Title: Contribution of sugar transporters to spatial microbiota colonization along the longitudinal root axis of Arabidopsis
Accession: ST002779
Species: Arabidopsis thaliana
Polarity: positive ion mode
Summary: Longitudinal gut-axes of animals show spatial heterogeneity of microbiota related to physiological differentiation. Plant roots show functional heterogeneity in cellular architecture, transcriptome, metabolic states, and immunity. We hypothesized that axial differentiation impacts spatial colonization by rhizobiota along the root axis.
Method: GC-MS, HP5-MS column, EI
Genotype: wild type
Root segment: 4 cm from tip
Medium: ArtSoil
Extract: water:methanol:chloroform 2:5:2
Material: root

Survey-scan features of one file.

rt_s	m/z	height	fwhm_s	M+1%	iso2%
967	317.136	3.5e3	2	-	-
967	345.141	3.2e3	2	-	-
967	344.151	3.0e3	2	-	-
967	271.114	2.8e3	2	-	-
967	135.045	2.8e3	2	-	-
967	151.039	2.5e3	3	-	-
967	223.078	5.8e3	3	-	-
967	127.051	2.3e3	1	-	-
968	207.030	1.8e4	2	22	15
968	534.965	5.0e3	2	50	37
968	399.000	4.7e3	2	38	-
968	359.113	4.3e3	1	-	-
968	205.050	3.1e3	1	-	-
968	267.997	2.5e3	1	-	-
969	358.119	1.6e4	2	-	-
969	503.100	1.5e4	2	53	35
969	415.031	1.4e4	2	43	25
969	400.981	9.7e3	2	41	31
969	266.997	9.2e3	2	-	-
969	326.965	7.9e3	2	36	-
969	295.098	6.7e3	1	32	-
969	460.946	6.3e3	1	-	-
969	577.116	5.7e3	2	51	39
969	324.985	5.2e3	2	32	-
969	489.050	2.8e3	2	-	-
969	339.034	2.7e3	2	-	-
969	461.944	2.6e3	2	-	-
969	474.999	2.6e3	2	-	-
969	532.983	2.3e3	2	52	-
972	252.111	2.9e3	3	-	-
974	129.040	2.4e3	2	-	-
974	117.039	6.1e3	2	14	11
974	327.267	2.5e3	2	24	-
975	187.075	2.9e3	3	-	-
976	221.081	2.9e3	5	-	-
977	78.023	5.3e3	19	-	-
977	169.066	1.8e4	2	14	8
977	243.118	1.3e4	2	26	-
977	271.113	1.2e4	2	28	-
977	103.055	7.1e3	3	13	-
977	204.096	4.7e3	3	-	-
977	331.151	4.3e3	2	-	-
977	133.045	3.8e3	1	-	-
977	207.031	3.0e3	10	-	-
977	129.069	1.0e4	3	-	-
977	77.022	7.8e3	50	-	-
977	129.035	7.0e3	2	-	-
977	191.089	7.0e3	2	-	-
977	117.036	6.8e3	3	15	11
977	331.153	4.4e3	3	-	-
977	133.013	4.3e3	1	-	-
977	245.106	3.1e3	2	-	-
977	216.008	2.9e3	2	-	-
977	305.137	2.7e3	2	-	-
977	143.052	2.7e3	2	-	-
978	147.171	3.7e3	3	14	-
978	189.073	3.6e3	3	23	-
978	134.042	2.4e3	6	-	-
978	229.104	3.7e3	3	-	-
978	157.066	7.1e3	2	17	-
978	89.040	2.7e3	4	-	-
978	262.124	2.2e3	2	-	-
979	205.103	1.1e4	2	-	-
979	327.303	1.0e4	2	31	8
981	305.137	2.6e3	2	-	-
981	290.122	8.7e3	2	28	-
982	292.127	3.1e3	2	22	11
982	316.139	1.4e4	2	31	12
982	217.091	1.2e4	2	21	-
982	301.115	4.7e3	2	-	-
982	202.066	5.0e3	2	-	-
985	325.135	7.2e3	6	-	-
986	221.082	3.0e3	3	-	-
986	355.104	2.6e3	7	35	20
986	135.054	3.3e3	8	-	-
986	326.140	3.3e3	6	-	-
987	361.164	2.9e3	2	37	16
989	217.099	4.4e3	4	-	-
990	72.043	2.9e3	2	-	-
990	78.023	5.4e3	19	-	-
991	319.153	8.7e3	4	32	14
991	205.103	3.1e3	4	-	-
991	217.101	4.7e3	2	-	-
994	221.082	1.6e4	2	23	13
994	207.030	7.6e3	2	19	17
994	295.099	7.4e3	2	31	20
994	281.047	6.6e3	2	33	18
994	369.117	5.9e3	2	36	19
994	355.072	2.5e3	1	-	-
999	221.081	3.4e3	2	24	-
1004	145.028	9.6e3	2	-	-
1004	121.099	8.4e3	1	-	-
1004	109.099	7.6e3	2	-	-
1004	409.128	7.6e3	2	40	17
1004	69.069	6.7e3	3	-	-
1004	149.128	4.7e3	2	-	-
1004	135.077	4.5e3	1	-	-
1004	97.099	3.6e3	3	-	-
1004	381.135	2.8e3	2	32	16
1004	147.172	2.6e3	27	-	-
